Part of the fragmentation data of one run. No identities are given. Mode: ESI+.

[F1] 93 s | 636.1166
# mid-size peaks
408.1791	389.1657	297.0634	255.0287	249.0336	244.1120	243.1842	235.0864	231.1010	134.0045	86.0619	84.0079	81.0003
# big peaks
136.0313

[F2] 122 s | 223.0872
# mid-size peaks
190.0491	143.0390	121.0478	120.0674	107.0204	106.0106	104.0156	102.0094	95.0445	93.0350	91.0280	74.8909
# big peaks
120.0496	103.0194

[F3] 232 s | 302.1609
# mid-size peaks
302.1610	286.1561	285.1563	282.1362	258.1657	199.0793	185.0594	184.0513	173.0544	145.0268
# big peaks
284.1491	256.1531	172.0511	159.0421

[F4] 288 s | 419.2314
# mid-size peaks
375.1306	345.1478	265.2541	231.1766	205.0499	201.0045	195.0037	176.0424	161.1044	148.9963	135.0539	134.9731	89.1217
# big peaks
419.2311

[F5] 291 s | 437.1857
# mid-size peaks
361.1856	341.0530	337.0921	323.9977	318.1450	310.2516	285.9510	256.2272	244.9080	226.1351	214.1015	194.0000	126.9954
# big peaks
437.1833

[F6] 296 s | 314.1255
# mid-size peaks
270.0841	269.1111	269.0802	264.1801	190.1478	149.0604	149.0294	118.8482	105.0004	98.8705	91.0147
# big peaks
268.0799	212.0859	184.0879

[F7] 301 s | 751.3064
# small peaks
439.1920	436.8156	341.2035	337.2688	337.2214	336.1081	266.1550	240.1184	147.0374	119.0468	111.0171
# mid-size peaks
337.0912
# big peaks
438.1885	437.1851

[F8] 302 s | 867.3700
# small peaks
469.3102	468.3013	453.2740	438.1844	437.2476	437.1839	417.2091	312.2718	294.9462
# mid-size peaks
456.1606	455.1607	454.1621	311.2426
# big peaks
453.1595

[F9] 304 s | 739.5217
# mid-size peaks
675.4937	546.1369	438.1879	326.3630	309.2781	308.2826	306.3141	285.0138	120.0487	86.0584
# big peaks
437.1807	326.3094	325.3085	184.0492

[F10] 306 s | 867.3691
# mid-size peaks
674.5334	605.5373	457.2226	454.8866	454.3155	452.2679	439.1873	437.1829	415.2119	364.9244	120.0501	103.0223
# big peaks
454.1645	453.1597

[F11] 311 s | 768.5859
# mid-size peaks
768.5930	483.3605	473.1744	438.1978	437.1862	334.2997	286.2469	250.1188	203.1865	187.0842	185.0522	104.0718
# big peaks
351.3258	184.0501

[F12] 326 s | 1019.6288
# mid-size peaks
571.3613	569.2615	568.2505	547.2848	520.3243	518.3106	498.3368	481.2222	340.2734	339.2774	104.0737
# big peaks
497.3346	496.3332	184.0516

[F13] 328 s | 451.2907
# mid-size peaks
351.2166	278.2649	161.0114	154.9844	142.0041	135.0863	121.9951	121.0719	107.0513	97.0715	95.0504	81.0469
# big peaks
313.2610	282.2635

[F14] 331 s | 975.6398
# mid-size peaks
546.2734	544.3307	524.2975	522.3529	518.3130	498.3447	497.3376	478.3253	454.2854	451.3013	436.2773	184.0513	104.0719
# big peaks
496.3323

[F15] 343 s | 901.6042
# mid-size peaks
530.3515	471.2772	465.3067	452.3010	439.2961	438.3362	420.2770	284.2826	266.2654	198.0305	184.0505
# big peaks
508.3725	464.3079	438.2889

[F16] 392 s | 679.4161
# small peaks
677.4854	495.2632	354.2582	350.2027	349.1984	267.1087	184.0521
# mid-size peaks
679.4166
# big peaks
353.2556

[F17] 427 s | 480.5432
# small peaks
464.5056	464.3428	370.2874	284.3096	267.2689	254.2689	231.2282	228.2523	177.0914	134.0622	127.0851	78.9744
# mid-size peaks
256.2833
# big peaks
480.5449

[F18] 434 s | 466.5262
# mid-size peaks
431.9720	409.8799	390.0501	243.2325	242.2272	240.2478	179.1158	160.0890	155.0376	136.0817	131.0631	83.0466	81.0307
# big peaks
466.5255

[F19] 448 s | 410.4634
# small peaks
383.3420	380.9672	344.3393	335.2148	293.0918	235.9590	224.9735	177.0568	112.0861	96.0417	81.0306
# mid-size peaks
242.2684	109.0674
# big peaks
410.4638

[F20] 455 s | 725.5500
# mid-size peaks
669.4403	667.4847	585.5196	339.2802
# big peaks
725.5501	686.4395	685.4356	666.4865	542.4839	364.2503	361.2640	184.0515	163.9833	146.9522

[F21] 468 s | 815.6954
# mid-size peaks
812.6133	759.5276	757.5002	632.6162	630.6050	366.1275	274.0764	216.0814	185.0547	168.0410	162.9876	146.9568	86.0583
# big peaks
184.0511

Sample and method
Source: Homo sapiens
Mass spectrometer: maXis
Study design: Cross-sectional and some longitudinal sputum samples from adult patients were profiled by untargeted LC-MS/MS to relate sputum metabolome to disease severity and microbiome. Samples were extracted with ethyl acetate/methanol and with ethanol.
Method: C18 reversed-phase, positive ESI, maXis qTOF
Material: sputum
Project: Cross Sectional CF Sputum Samples
